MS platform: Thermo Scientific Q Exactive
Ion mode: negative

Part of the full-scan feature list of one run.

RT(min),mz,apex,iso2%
16.24,96.939,5.1e5,-
16.24,140.964,4.9e5,-
16.25,141.071,5.1e5,-
16.25,98.972,1.1e5,-
16.26,217.003,1.4e5,-
16.26,166.014,1.2e5,-
16.28,96.999,2.2e5,-
16.28,85.029,1.5e5,-
16.29,141.069,4.2e5,-
16.29,87.009,2.5e5,-
16.31,198.918,2.9e5,-
16.31,190.933,2.4e5,-
16.31,96.938,5.2e5,-
16.31,76.970,1.5e5,-
16.31,114.936,1.1e5,-
16.32,92.975,2.5e5,-
16.32,89.024,7.4e5,-
16.33,173.009,2.5e5,-
16.33,101.024,2.8e5,-
16.34,105.038,6.2e5,-
16.34,336.887,2.8e5,-
16.34,195.051,2.2e5,-
16.34,141.069,3.9e5,-
16.34,143.107,3.1e5,-
16.36,112.012,1.3e5,-
16.36,203.023,2.6e5,-
16.36,87.009,2.4e5,-
16.36,115.003,2.3e5,-
16.37,140.963,4.3e5,-
16.38,96.939,4.8e5,-
16.38,85.029,1.8e5,-
16.38,97.000,5.6e5,-
16.38,78.981,1.9e5,-
16.38,147.030,1.8e5,-
16.39,92.975,2.5e5,-
16.39,87.009,2.5e5,-
16.40,96.939,5.5e5,-
16.41,85.029,1.7e5,-
16.42,143.107,2.9e5,-
16.42,159.965,2.1e5,-
16.42,158.925,1.2e5,-
16.43,97.000,5.2e5,-
16.43,141.071,3.7e5,-
16.44,98.974,3.1e5,-
16.44,80.963,1.1e5,-
16.45,141.069,2.9e5,-
16.46,96.939,5.4e5,-
16.46,78.936,1.9e5,-
16.46,85.029,1.8e5,-
16.46,92.975,2.4e5,-
16.47,87.009,2.7e5,-
16.47,143.071,1.2e5,-
16.48,190.935,3.0e5,-
16.48,129.055,2.3e5,-
16.48,193.023,4.2e5,-
16.48,292.923,2.7e5,-
16.48,191.106,2.3e5,-
16.48,85.029,1.7e5,-
16.50,78.936,1.9e5,-
16.50,141.069,2.2e5,-
16.53,456.846,1.4e5,-
16.53,105.038,4.9e5,-
16.53,314.905,3.9e5,-
16.53,141.069,3.2e5,-
16.53,191.103,2.8e5,-
16.53,412.882,1.8e5,-
16.55,97.000,4.8e5,-
16.55,141.070,3.2e5,-
16.55,78.981,1.7e5,-
16.56,96.939,4.8e5,-
16.56,96.999,1.2e5,-
16.57,140.963,3.3e5,-
16.57,190.936,2.9e5,-
16.57,191.102,2.2e5,-
16.58,191.104,2.8e5,-
16.58,238.981,1.1e5,-
16.58,129.019,2.0e5,-
16.58,78.982,1.6e5,-
16.58,434.864,1.6e5,-
16.60,78.937,1.6e5,-
16.61,119.035,1.2e5,-
16.61,115.040,5.3e5,-
16.63,143.107,3.0e5,-
16.63,92.975,2.4e5,-
16.65,96.940,3.9e5,-
16.67,96.939,4.7e5,-
16.67,78.981,1.6e5,-
16.68,97.000,4.5e5,-
16.68,196.894,3.3e5,-
16.69,140.965,2.0e5,-
16.69,143.107,2.8e5,-
16.69,78.936,1.5e5,-
16.70,101.061,2.4e5,-
16.70,92.975,2.4e5,-
16.70,87.009,2.4e5,-
16.72,76.970,1.7e5,-
16.73,87.009,2.5e5,-
16.73,92.975,2.4e5,-
16.73,134.894,3.0e5,-
16.74,143.107,2.9e5,-
16.74,101.024,2.4e5,-
16.74,191.102,2.3e5,-
16.74,96.939,4.2e5,-
16.76,190.933,2.5e5,-
16.77,213.085,1.3e5,-
16.78,96.939,3.6e5,-
16.78,85.999,3.1e5,-
16.80,141.070,2.7e5,-
16.80,78.981,1.3e5,-
16.81,141.069,1.8e5,-
16.81,191.102,1.9e5,-
16.85,96.939,3.5e5,-
16.85,140.963,2.6e5,-
16.86,132.086,1.7e5,-
16.87,190.935,2.7e5,-
16.87,129.092,1.5e5,-
16.89,97.001,3.2e5,-
16.89,191.106,2.5e5,-
16.89,141.071,2.5e5,-
16.89,78.982,1.1e5,-
16.91,96.939,3.1e5,-
16.91,140.963,2.4e5,-
16.93,92.975,2.1e5,-
16.94,140.962,2.2e5,-
16.96,97.000,3.1e5,-
16.96,141.070,2.4e5,-
16.97,101.061,2.4e5,-
16.97,122.033,1.6e5,-
16.98,191.104,2.7e5,-
16.98,141.070,2.4e5,-
16.98,87.009,2.4e5,-
16.98,97.000,3.0e5,-
16.99,78.981,1.1e5,-
17.01,96.939,2.9e5,-
17.02,97.000,2.8e5,-
17.02,141.070,2.3e5,-
17.02,96.938,2.2e5,-
17.03,127.076,1.9e5,-
17.04,101.061,2.4e5,-
17.06,129.055,2.4e5,-
17.06,140.964,2.2e5,-
17.06,154.947,1.3e5,-
17.07,141.070,2.2e5,-
17.07,76.970,2.0e5,-
17.09,190.936,2.5e5,-
17.09,191.106,1.9e5,-
17.09,294.993,1.2e5,-
17.10,191.102,2.0e5,-
17.11,190.933,2.2e5,-
17.11,140.962,2.0e5,-
17.12,87.009,2.3e5,-
17.12,143.107,3.3e5,-
17.13,141.070,2.1e5,-
17.14,101.061,2.3e5,-
17.16,96.938,2.7e5,-
17.17,101.061,2.4e5,-
17.18,115.003,1.5e5,-
17.22,140.963,2.1e5,-
17.23,92.975,2.2e5,-
17.23,129.055,2.2e5,-
17.24,255.107,1.2e5,-
17.26,97.000,2.4e5,-
17.26,174.107,2.0e5,-
17.26,154.947,1.7e5,-
17.27,243.075,1.8e5,-
17.27,156.005,1.1e5,-
17.30,87.045,1.5e5,-
17.31,129.055,2.1e5,-
17.31,154.947,1.9e5,-
17.32,145.041,1.8e5,-
17.33,145.153,2.0e5,-
17.33,141.070,2.0e5,-
17.35,265.057,2.8e5,-
17.36,154.947,1.9e5,-
17.36,146.095,1.4e5,-
17.36,95.980,1.3e5,-
17.38,227.101,4.9e5,-
17.38,172.958,4.0e5,-
17.38,76.970,2.5e5,-
17.38,241.086,1.8e5,-
17.39,115.076,2.4e5,-
17.40,101.061,2.5e5,-
17.40,146.966,4.6e5,-
17.40,320.047,1.4e5,-
17.42,154.947,1.9e5,-
17.43,140.962,1.9e5,-
17.43,145.042,2.0e5,-
17.44,115.003,1.6e5,-
17.45,278.000,4.6e5,-
17.45,196.994,1.7e5,-
17.46,313.931,1.7e5,-
17.48,154.947,1.9e5,-
17.49,140.964,1.8e5,-
17.49,156.001,2.4e5,-
17.50,141.071,1.7e5,-
17.50,145.155,1.7e5,-
17.53,115.076,2.5e5,-
17.53,247.990,1.4e5,-
17.53,141.069,1.5e5,-
17.54,136.991,1.3e5,-
